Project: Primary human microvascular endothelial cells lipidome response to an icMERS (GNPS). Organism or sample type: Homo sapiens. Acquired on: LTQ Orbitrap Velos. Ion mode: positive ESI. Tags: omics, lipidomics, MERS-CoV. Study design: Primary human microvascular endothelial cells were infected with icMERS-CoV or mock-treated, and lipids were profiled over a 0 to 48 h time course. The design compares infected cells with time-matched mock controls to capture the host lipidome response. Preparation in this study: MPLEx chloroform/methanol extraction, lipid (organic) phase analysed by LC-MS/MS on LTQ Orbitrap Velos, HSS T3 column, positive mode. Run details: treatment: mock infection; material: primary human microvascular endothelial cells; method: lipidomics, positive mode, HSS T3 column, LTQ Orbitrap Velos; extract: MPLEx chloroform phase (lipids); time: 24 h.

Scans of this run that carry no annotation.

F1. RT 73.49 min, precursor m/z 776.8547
very strong (60-100%):
759.724
medium (5-25%):
370.410
weak (0-5%):
758.146

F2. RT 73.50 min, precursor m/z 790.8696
very strong (60-100%):
790.871
medium (5-25%):
534.596
weak (0-5%):
296.331; 506.565; 520.579; 535.599; 538.590; 562.627; 772.862; 773.866

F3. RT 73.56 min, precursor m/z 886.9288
very strong (60-100%):
869.003; 869.947
medium (5-25%):
830.928; 851.914
weak (0-5%):
184.044; 826.750; 828.866; 833.982; 850.922; 854.963

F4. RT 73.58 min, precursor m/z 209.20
very strong (60-100%):
149.028; 191.047
strong (25-60%):
167.066

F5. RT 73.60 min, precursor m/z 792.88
very strong (60-100%):
792.879
strong (25-60%):
535.600
medium (5-25%):
534.597; 536.603; 773.866
weak (0-5%):
521.584; 539.594; 563.631; 774.870; 790.888

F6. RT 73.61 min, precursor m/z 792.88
very strong (60-100%):
774.123
strong (25-60%):
534.900; 535.850

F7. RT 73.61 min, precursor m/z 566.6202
very strong (60-100%):
282.315
medium (5-25%):
300.325; 436.486; 478.533; 566.619
weak (0-5%):
272.294; 286.309; 352.393; 394.440

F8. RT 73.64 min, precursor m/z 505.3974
very strong (60-100%):
487.430
medium (5-25%):
111.128; 123.110; 125.158; 137.062; 268.319; 296.345; 447.274; 471.208; 488.524

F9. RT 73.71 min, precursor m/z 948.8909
very strong (60-100%):
647.671
strong (25-60%):
649.647
medium (5-25%):
593.604; 633.653; 648.697; 675.695
weak (0-5%):
621.654; 646.851; 931.202; 931.958

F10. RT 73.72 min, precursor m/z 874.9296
very strong (60-100%):
839.972
strong (25-60%):
858.005
medium (5-25%):
822.010; 857.059
weak (0-5%):
575.597; 577.618; 601.705; 603.631; 801.089; 856.319

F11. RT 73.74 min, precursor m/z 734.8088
very strong (60-100%):
184.073
medium (5-25%):
124.999; 338.377; 354.372; 356.388; 734.808
weak (0-5%):
97.101; 111.116; 300.326; 688.767

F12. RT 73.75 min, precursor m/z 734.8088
very strong (60-100%):
717.812
strong (25-60%):
734.809
medium (5-25%):
184.049; 356.393; 688.914; 716.969
weak (0-5%):
300.300; 496.569; 580.552; 610.649

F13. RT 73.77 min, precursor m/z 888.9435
very strong (60-100%):
871.014; 872.020
strong (25-60%):
854.039
medium (5-25%):
339.367; 409.448; 604.738; 836.064; 853.013
weak (0-5%):
367.364; 857.054

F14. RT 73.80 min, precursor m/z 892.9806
very strong (60-100%):
95.085; 97.100; 109.100; 123.116; 125.095; 143.107; 151.149; 184.072; 356.389; 837.725

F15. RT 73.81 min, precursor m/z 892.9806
very strong (60-100%):
875.018
medium (5-25%):
857.128; 857.963; 874.361; 875.931
weak (0-5%):
837.810; 856.448

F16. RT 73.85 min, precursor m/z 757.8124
very strong (60-100%):
739.918
medium (5-25%):
477.693; 505.566; 561.655; 603.778; 617.850; 631.826; 645.796; 673.743; 687.905

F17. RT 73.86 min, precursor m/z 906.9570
very strong (60-100%):
605.585
strong (25-60%):
607.612; 888.906
medium (5-25%):
579.574; 606.544; 633.603; 841.889; 854.048; 872.028; 889.877

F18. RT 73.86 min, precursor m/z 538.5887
very strong (60-100%):
384.419
medium (5-25%):
300.325; 338.377; 356.388; 366.408
weak (0-5%):
426.465; 538.585

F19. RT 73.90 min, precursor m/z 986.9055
very strong (60-100%):
660.707; 688.739; 970.978
strong (25-60%):
604.623; 631.686; 632.674; 659.755; 687.794
medium (5-25%):
603.660; 716.767

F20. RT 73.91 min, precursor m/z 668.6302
very strong (60-100%):
369.316
medium (5-25%):
295.345; 650.727; 651.649; 652.383
weak (0-5%):
287.054; 339.905; 370.671; 612.631; 640.704

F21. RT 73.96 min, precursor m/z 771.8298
very strong (60-100%):
753.843
medium (5-25%):
491.493; 505.612; 547.668; 561.627; 631.714; 645.753; 687.884; 701.819; 715.812

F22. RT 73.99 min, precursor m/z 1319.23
very strong (60-100%):
694.702
strong (25-60%):
666.699; 692.681; 708.639; 736.750; 1301.383
medium (5-25%):
680.726; 695.775; 1283.413; 1302.436

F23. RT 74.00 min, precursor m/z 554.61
very strong (60-100%):
554.613
strong (25-60%):
357.391; 358.394
medium (5-25%):
283.318; 296.330; 297.334; 356.387; 535.598
weak (0-5%):
282.314; 354.396

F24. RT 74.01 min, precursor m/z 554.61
very strong (60-100%):
358.426

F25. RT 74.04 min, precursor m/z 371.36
very strong (60-100%):
244.230; 245.276; 259.273; 260.266
strong (25-60%):
136.094; 162.149; 190.187; 204.172; 234.243; 289.351

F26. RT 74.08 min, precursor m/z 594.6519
very strong (60-100%):
300.365
medium (5-25%):
282.344; 310.365; 538.640
weak (0-5%):
520.644; 550.729; 576.710

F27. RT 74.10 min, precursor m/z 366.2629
very strong (60-100%):
197.059; 321.296; 366.260
strong (25-60%):
118.841; 150.166; 162.052; 210.259; 212.800; 281.904; 300.247

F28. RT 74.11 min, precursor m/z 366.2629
very strong (60-100%):
308.984; 348.274; 349.323
medium (5-25%):
227.268; 296.312; 311.236; 322.401; 331.365; 338.406; 340.195

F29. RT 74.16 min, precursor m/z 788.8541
very strong (60-100%):
184.073; 788.852
medium (5-25%):
123.117; 284.294
weak (0-5%):
95.085; 97.100; 109.101; 111.116; 757.841; 770.817

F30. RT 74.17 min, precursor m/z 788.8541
very strong (60-100%):
771.931
strong (25-60%):
770.972
medium (5-25%):
184.007; 752.945; 753.927
weak (0-5%):
284.287; 519.659; 603.645; 757.945; 769.943

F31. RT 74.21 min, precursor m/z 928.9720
very strong (60-100%):
913.017
strong (25-60%):
912.065
medium (5-25%):
874.008; 893.990; 894.994; 911.001
weak (0-5%):
630.689; 775.038; 877.089; 896.078

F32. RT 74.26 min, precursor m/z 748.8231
very strong (60-100%):
731.786; 748.832
strong (25-60%):
730.945
medium (5-25%):
356.321; 364.321; 370.335; 552.681; 618.739; 702.805
weak (0-5%):
183.933

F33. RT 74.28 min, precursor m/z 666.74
very strong (60-100%):
648.083
medium (5-25%):
352.857; 353.940

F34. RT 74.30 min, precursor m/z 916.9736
very strong (60-100%):
882.031
strong (25-60%):
900.069
medium (5-25%):
864.036; 899.130
weak (0-5%):
843.048; 882.699

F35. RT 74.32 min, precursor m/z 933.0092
very strong (60-100%):
898.107; 916.058
strong (25-60%):
915.104
medium (5-25%):
577.672; 605.710; 633.731; 659.705; 858.099; 880.059
weak (0-5%):
631.761

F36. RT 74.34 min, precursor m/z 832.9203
very strong (60-100%):
832.917
strong (25-60%):
184.073
weak (0-5%):
300.325; 342.337; 520.581; 548.613; 576.642; 590.657; 814.904; 815.912

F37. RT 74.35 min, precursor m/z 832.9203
very strong (60-100%):
814.998; 815.910
medium (5-25%):
184.061; 342.381; 520.597; 576.668; 797.964
weak (0-5%):
590.662; 734.821

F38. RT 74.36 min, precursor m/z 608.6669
very strong (60-100%):
608.669
medium (5-25%):
282.315
weak (0-5%):
286.309; 296.330; 300.325; 352.393; 436.486; 520.580; 590.658; 591.663

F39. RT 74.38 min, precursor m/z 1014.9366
very strong (60-100%):
659.646; 687.663
strong (25-60%):
715.696; 997.952
medium (5-25%):
603.580; 631.700
weak (0-5%):
713.701; 743.745; 979.907

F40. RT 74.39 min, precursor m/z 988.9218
very strong (60-100%):
634.686; 690.749; 716.785
strong (25-60%):
606.659; 633.722; 662.714; 688.773; 689.778; 715.831; 973.047

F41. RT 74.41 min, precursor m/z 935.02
very strong (60-100%):
917.085
medium (5-25%):
898.966; 899.987; 918.083; 935.031
weak (0-5%):
879.863; 882.010; 916.171

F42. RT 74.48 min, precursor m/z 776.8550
very strong (60-100%):
776.856
strong (25-60%):
300.325
medium (5-25%):
272.294; 296.330; 356.387; 758.846
weak (0-5%):
184.073; 216.231; 268.299; 282.314

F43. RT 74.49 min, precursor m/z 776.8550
very strong (60-100%):
759.888
strong (25-60%):
759.024
medium (5-25%):
272.281; 300.339; 356.411
weak (0-5%):
282.295; 296.313; 730.966; 758.332

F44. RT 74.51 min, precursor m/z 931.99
very strong (60-100%):
915.084
strong (25-60%):
897.042; 914.298
medium (5-25%):
603.576; 632.658; 876.010; 879.057; 913.318
weak (0-5%):
604.710; 631.769

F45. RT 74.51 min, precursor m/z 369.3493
very strong (60-100%):
369.351
medium (5-25%):
95.085; 109.101; 135.116; 147.116; 149.132; 161.132; 175.147; 243.210; 259.241

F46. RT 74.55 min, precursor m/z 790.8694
very strong (60-100%):
773.952
strong (25-60%):
605.712; 772.959
medium (5-25%):
552.802; 592.844
weak (0-5%):
300.353; 535.705; 731.007; 744.956; 755.945

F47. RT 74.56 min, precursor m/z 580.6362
very strong (60-100%):
356.438
strong (25-60%):
384.464
medium (5-25%):
282.337; 300.364; 338.415; 342.390; 468.562; 492.596; 562.663; 563.678

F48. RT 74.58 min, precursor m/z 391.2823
very strong (60-100%):
148.986; 279.140
strong (25-60%):
113.096
medium (5-25%):
166.996; 261.148
weak (0-5%):
373.378

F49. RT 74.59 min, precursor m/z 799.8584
very strong (60-100%):
781.973
strong (25-60%):
474.555
medium (5-25%):
589.748; 603.723; 659.810; 673.898; 715.852; 770.997; 772.945; 782.904

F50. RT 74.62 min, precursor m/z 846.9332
very strong (60-100%):
846.934
medium (5-25%):
590.658
weak (0-5%):
534.596; 535.599; 562.628; 591.662; 594.654; 828.926; 829.928; 830.933

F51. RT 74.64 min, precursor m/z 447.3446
very strong (60-100%):
141.108; 289.144
strong (25-60%):
85.099; 307.197
medium (5-25%):
99.115; 149.029
weak (0-5%):
83.090

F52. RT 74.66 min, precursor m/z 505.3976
very strong (60-100%):
487.501
strong (25-60%):
151.144; 393.210
medium (5-25%):
125.074; 283.084; 365.330; 419.664; 477.382; 488.563; 489.311

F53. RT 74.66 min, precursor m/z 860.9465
very strong (60-100%):
184.073
strong (25-60%):
860.937
medium (5-25%):
124.999; 300.325; 650.714; 842.900
weak (0-5%):
185.076; 282.314; 352.356; 577.618

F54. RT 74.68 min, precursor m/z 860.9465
very strong (60-100%):
843.995
strong (25-60%):
843.257
weak (0-5%):
184.010; 197.232; 225.107; 300.302; 576.658; 650.915; 841.802; 842.425

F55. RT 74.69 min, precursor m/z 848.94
very strong (60-100%):
830.218
strong (25-60%):
591.912
medium (5-25%):
534.973; 536.017; 590.843

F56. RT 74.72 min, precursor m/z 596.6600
very strong (60-100%):
357.469; 358.436
strong (25-60%):
356.480

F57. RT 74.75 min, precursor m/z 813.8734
very strong (60-100%):
795.875
medium (5-25%):
184.064; 531.663; 561.609; 673.731; 715.781; 729.915; 743.959; 757.887; 786.931

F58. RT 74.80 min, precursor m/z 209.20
very strong (60-100%):
149.017; 191.025
strong (25-60%):
167.020
medium (5-25%):
209.198
weak (0-5%):
100.132; 206.265

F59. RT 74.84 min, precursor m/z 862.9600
very strong (60-100%):
845.856
medium (5-25%):
844.387
weak (0-5%):
371.433; 591.729

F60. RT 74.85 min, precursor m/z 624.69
very strong (60-100%):
301.328; 339.380
strong (25-60%):
300.325; 302.332; 338.377; 340.383
medium (5-25%):
329.359; 494.554; 536.601
weak (0-5%):
493.550
